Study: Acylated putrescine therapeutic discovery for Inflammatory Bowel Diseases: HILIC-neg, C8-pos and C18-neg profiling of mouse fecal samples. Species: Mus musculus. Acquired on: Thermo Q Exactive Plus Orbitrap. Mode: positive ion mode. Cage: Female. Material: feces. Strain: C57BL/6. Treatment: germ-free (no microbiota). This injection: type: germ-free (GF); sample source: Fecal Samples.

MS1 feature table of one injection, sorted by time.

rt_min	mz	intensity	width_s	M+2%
4.14	285.242	7.2e5	6	-
4.14	368.316	4.4e5	9	-
4.14	644.400	2.7e5	3	-
4.14	271.226	2.6e5	12	-
4.16	390.297	2.8e5	7	-
4.16	422.326	4.6e5	5	-
4.16	273.185	3.1e5	5	-
4.16	462.316	2.8e5	4	-
4.16	480.353	2.4e5	3	-
4.17	367.332	7.6e5	3	-
4.17	440.303	4.5e5	5	-
4.17	638.390	3.5e5	5	-
4.18	298.237	3.3e5	7	-
4.19	551.865	2.4e5	4	-
4.19	285.206	8.6e5	7	-
4.19	550.368	4.1e5	3	-
4.19	424.800	2.3e5	4	-
4.20	340.282	6.9e5	3	-
4.21	804.567	1.4e6	5	15
4.21	402.787	1.1e6	5	-
4.21	543.379	8.9e5	4	-
4.21	521.366	1.1e6	4	-
4.21	565.392	5.0e5	4	-
4.21	426.321	2.8e5	4	-
4.21	400.342	2.5e5	5	-
4.21	293.174	2.3e5	5	-
4.21	848.594	2.3e5	4	-
4.22	354.336	9.2e5	9	-
4.22	510.286	5.3e5	4	-
4.22	573.879	2.6e5	4	-
4.22	433.314	9.5e5	5	-
4.23	946.528	1.1e6	4	18
4.23	485.289	2.9e5	3	-
4.23	323.199	2.6e5	4	-
4.23	355.340	2.2e5	10	-
4.23	291.253	2.2e5	7	-
4.23	237.148	3.6e5	3	-
4.24	322.271	6.8e5	3	-
4.24	502.316	5.0e5	3	-
4.24	273.206	3.9e5	7	-
4.24	282.279	1.1e6	3	-
4.24	253.216	4.4e5	12	-
4.25	393.308	4.3e5	6	-
4.25	342.336	3.8e5	8	-
4.25	247.227	3.0e5	6	-
4.25	400.280	2.5e5	3	-
4.25	595.892	2.2e5	5	-
4.26	367.245	3.6e5	4	-
4.26	437.348	1.2e6	4	7
4.27	366.300	3.2e5	9	-
4.27	342.300	2.8e5	4	-
4.28	491.337	2.8e5	4	-
4.28	440.358	2.7e5	6	-
4.28	460.293	2.2e5	7	-
4.29	371.326	1.3e6	6	-
4.29	469.324	4.7e5	5	-
4.29	396.331	2.5e5	6	-
4.29	484.384	2.5e5	6	-
4.29	447.311	2.3e5	7	-
4.29	280.235	1.0e6	6	-
4.29	437.373	9.0e5	3	-
4.29	357.146	8.9e5	6	-
4.29	459.355	3.4e5	3	19
4.29	580.886	2.9e5	5	-
4.29	388.359	2.5e5	6	-
4.30	335.164	1.0e6	6	-
4.30	374.343	7.7e5	6	-
4.30	579.389	4.3e5	5	-
4.30	504.320	2.3e5	7	20
4.30	374.362	5.8e5	3	-
4.30	373.350	3.2e5	8	-
4.30	425.134	3.1e5	6	-
4.31	373.294	1.0e6	6	-
4.31	284.331	7.1e5	4	-
4.31	659.412	5.6e5	3	-
4.31	391.324	3.2e5	6	-
4.31	654.458	2.4e5	4	-
4.32	304.248	1.0e6	5	-
4.32	287.221	7.3e5	5	-
4.32	862.609	5.3e5	6	-
4.32	237.221	4.7e5	6	-
4.32	594.413	4.7e5	4	-
4.33	602.899	3.6e5	5	-
4.33	528.374	1.3e6	5	-
4.33	255.231	9.0e5	7	-
4.34	550.387	1.1e6	5	-
4.34	572.400	8.0e5	5	-
4.34	431.808	4.1e5	6	-
4.34	441.324	3.6e5	5	-
4.34	403.232	2.7e5	5	-
4.35	462.334	9.4e5	5	-
4.35	863.612	2.5e5	5	-
4.35	270.315	7.2e5	3	-
4.35	346.331	5.7e5	5	-
4.35	324.288	5.5e5	5	-
4.36	394.329	8.4e5	7	-
4.37	372.347	1.3e6	7	-
4.37	468.308	6.8e5	3	-
4.37	413.348	3.3e5	3	-
4.37	448.342	2.7e5	3	-
